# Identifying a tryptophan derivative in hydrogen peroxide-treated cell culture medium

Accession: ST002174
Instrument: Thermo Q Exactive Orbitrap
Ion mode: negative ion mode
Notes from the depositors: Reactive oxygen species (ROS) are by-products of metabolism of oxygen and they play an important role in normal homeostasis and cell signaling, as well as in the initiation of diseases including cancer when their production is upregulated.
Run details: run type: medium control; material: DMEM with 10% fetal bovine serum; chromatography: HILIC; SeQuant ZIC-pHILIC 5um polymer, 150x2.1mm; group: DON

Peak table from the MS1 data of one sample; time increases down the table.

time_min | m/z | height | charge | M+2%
5.46 | 217.1077 | 4.4e4 | - | -
5.53 | 136.0394 | 2.4e4 | - | -
5.55 | 106.0596 | 2.0e5 | - | -
5.55 | 162.0412 | 2.4e4 | - | -
5.57 | 143.0353 | 5.5e4 | - | -
5.59 | 82.0287 | 2.1e5 | - | -
5.59 | 206.0099 | 9.6e4 | - | -
5.59 | 165.9794 | 4.9e4 | - | -
5.59 | 271.9823 | 2.8e4 | - | -
5.59 | 122.0362 | 2.7e4 | - | -
5.62 | 106.0203 | 1.8e5 | - | -
5.62 | 355.0258 | 7.8e4 | - | -
5.62 | 135.9886 | 4.9e4 | - | -
5.62 | 126.9518 | 4.7e4 | - | -
5.62 | 106.0996 | 2.6e4 | - | -
5.64 | 417.9611 | 5.9e4 | - | -
5.64 | 250.0002 | 5.9e4 | - | -
5.64 | 167.0165 | 5.8e4 | - | -
5.64 | 179.0342 | 5.6e4 | - | -
5.64 | 250.9955 | 4.6e4 | - | -
5.64 | 333.0435 | 4.3e4 | - | -
5.64 | 341.9799 | 3.6e4 | - | -
5.64 | 116.0495 | 3.0e4 | - | -
5.64 | 205.0694 | 2.8e4 | - | -
5.66 | 188.0346 | 4.5e4 | - | -
5.66 | 187.1081 | 3.4e4 | - | -
5.66 | 212.0018 | 2.6e4 | - | -
5.68 | 111.0189 | 1.5e5 | - | -
5.68 | 172.0971 | 4.2e4 | - | -
5.68 | 340.9825 | 3.5e4 | - | -
5.68 | 73.5416 | 3.1e4 | - | -
5.68 | 167.0143 | 2.7e4 | - | -
5.68 | 253.0843 | 2.5e4 | - | -
5.71 | 143.0354 | 5.5e4 | - | -
5.71 | 136.9904 | 3.3e4 | - | -
5.71 | 203.0681 | 2.5e4 | - | -
5.78 | 433.1155 | 9.1e4 | - | -
5.80 | 106.0603 | 1.2e5 | - | -
5.80 | 107.0558 | 4.6e4 | - | -
5.82 | 385.1293 | 7.1e4 | - | -
5.82 | 217.1190 | 3.6e4 | - | -
5.85 | 128.9409 | 5.3e4 | - | -
5.85 | 94.9967 | 3.4e4 | - | -
5.87 | 288.0716 | 3.7e4 | - | -
5.89 | 266.0896 | 2.3e5 | 1 | -
5.89 | 242.0127 | 1.8e5 | 1 | -
5.89 | 103.0390 | 1.4e5 | - | -
5.89 | 329.0854 | 8.7e4 | - | -
5.89 | 350.0722 | 2.6e4 | - | -
5.89 | 267.0868 | 2.4e4 | - | -
5.91 | 135.0432 | 2.5e5 | - | -
5.91 | 399.1097 | 4.2e4 | - | -
5.91 | 220.0394 | 2.3e4 | - | -
5.96 | 143.0354 | 4.4e4 | - | -
5.96 | 180.0342 | 3.0e4 | - | -
5.96 | 138.0144 | 2.4e4 | - | -
5.96 | 193.9863 | 2.4e4 | - | -
6.00 | 104.0165 | 1.2e5 | - | -
6.00 | 121.0522 | 2.4e4 | - | -
6.02 | 305.9778 | 5.6e4 | - | -
6.02 | 153.9935 | 3.8e4 | - | -
6.02 | 113.0233 | 3.5e4 | - | -
6.04 | 303.1100 | 1.9e5 | 1 | -
6.04 | 151.9836 | 1.0e5 | - | -
6.04 | 260.1233 | 8.7e4 | - | -
6.04 | 121.0284 | 6.9e4 | - | -
6.04 | 143.0354 | 5.4e4 | - | -
6.04 | 141.0197 | 2.3e4 | - | -
6.08 | 109.0590 | 2.6e4 | - | -
6.10 | 240.0851 | 7.9e4 | - | -
6.10 | 437.2148 | 5.0e4 | - | -
6.10 | 298.0933 | 4.6e4 | - | -
6.10 | 325.0920 | 3.4e4 | - | -
6.10 | 371.1577 | 3.2e4 | - | -
6.10 | 282.1026 | 2.2e4 | - | -
6.12 | 227.9969 | 8.3e4 | - | -
6.12 | 309.9850 | 2.4e4 | - | -
6.14 | 106.0199 | 1.5e5 | - | -
6.14 | 143.0353 | 4.4e4 | - | -
6.14 | 119.0352 | 4.0e4 | - | -
6.14 | 152.0819 | 3.1e4 | - | -
6.16 | 73.0169 | 4.2e4 | - | -
6.16 | 218.0442 | 3.4e4 | - | -
6.16 | 262.0672 | 2.5e4 | - | -
6.18 | 343.1184 | 5.5e4 | - | -
6.18 | 322.0772 | 4.6e4 | - | -
6.18 | 146.0813 | 4.5e4 | - | -
6.20 | 88.0393 | 4.0e4 | - | -
6.20 | 121.0522 | 2.5e4 | - | -
6.23 | 130.0499 | 9.5e4 | - | -
6.23 | 121.0284 | 6.9e4 | - | -
6.23 | 215.1285 | 3.4e4 | - | -
6.23 | 174.0277 | 2.3e4 | - | -
6.25 | 106.0595 | 1.3e5 | - | -
6.25 | 392.0694 | 7.1e4 | - | -
6.25 | 94.9961 | 5.8e4 | - | -
6.25 | 107.0550 | 5.5e4 | - | -
6.25 | 330.0867 | 3.6e4 | - | -
6.25 | 274.1120 | 3.3e4 | - | -
6.25 | 85.9985 | 2.4e4 | - | -
